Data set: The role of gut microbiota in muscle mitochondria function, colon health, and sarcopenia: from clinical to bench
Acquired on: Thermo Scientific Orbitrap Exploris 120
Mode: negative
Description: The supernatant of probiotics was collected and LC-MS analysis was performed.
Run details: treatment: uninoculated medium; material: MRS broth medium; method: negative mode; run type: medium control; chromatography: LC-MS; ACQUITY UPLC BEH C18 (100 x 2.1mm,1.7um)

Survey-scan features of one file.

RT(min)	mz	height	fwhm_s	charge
3.11	212.0	1.3e7	3	1
3.11	646.9	1.0e7	3	1
3.11	550.9	5.6e6	3	1
3.11	648.9	4.6e6	3	1
3.11	744.9	4.3e6	3	1
3.11	506.0	3.3e6	3	1
3.11	408.0	3.3e6	3	-
3.11	746.9	2.6e6	3	1
3.11	603.9	2.2e6	3	1
3.11	842.8	2.2e6	3	1
3.14	156.1	7.6e6	3	-
3.14	254.1	3.3e6	3	-
3.15	412.2	4.5e6	4	1
3.17	189.1	9.0e6	3	-
3.17	253.1	6.6e6	3	-
3.17	469.2	2.8e6	3	1
3.17	580.3	2.4e6	3	1
3.17	367.1	2.1e6	3	1
3.17	145.1	1.9e6	3	-
3.18	135.0	1.0e7	4	1
3.18	241.1	7.5e6	3	-
3.18	292.1	7.2e6	5	1
3.18	185.1	7.0e6	3	1
3.18	149.0	4.6e6	5	1
3.18	202.1	2.9e6	6	1
3.18	506.2	2.7e6	3	1
3.19	258.1	2.3e6	3	1
3.19	343.2	2.2e6	3	1
3.19	214.1	2.0e6	3	-
3.19	672.3	1.9e6	4	1
3.20	182.1	2.8e6	3	1
3.21	159.1	1.1e7	3	-
3.21	219.1	9.1e6	3	1
3.21	379.2	4.6e6	3	1
3.21	428.2	4.0e6	3	1
3.21	523.3	3.3e6	5	1
3.21	462.2	2.0e6	3	-
3.22	463.2	5.3e6	3	1
3.22	363.1	3.7e6	3	1
3.22	303.1	3.0e6	3	-
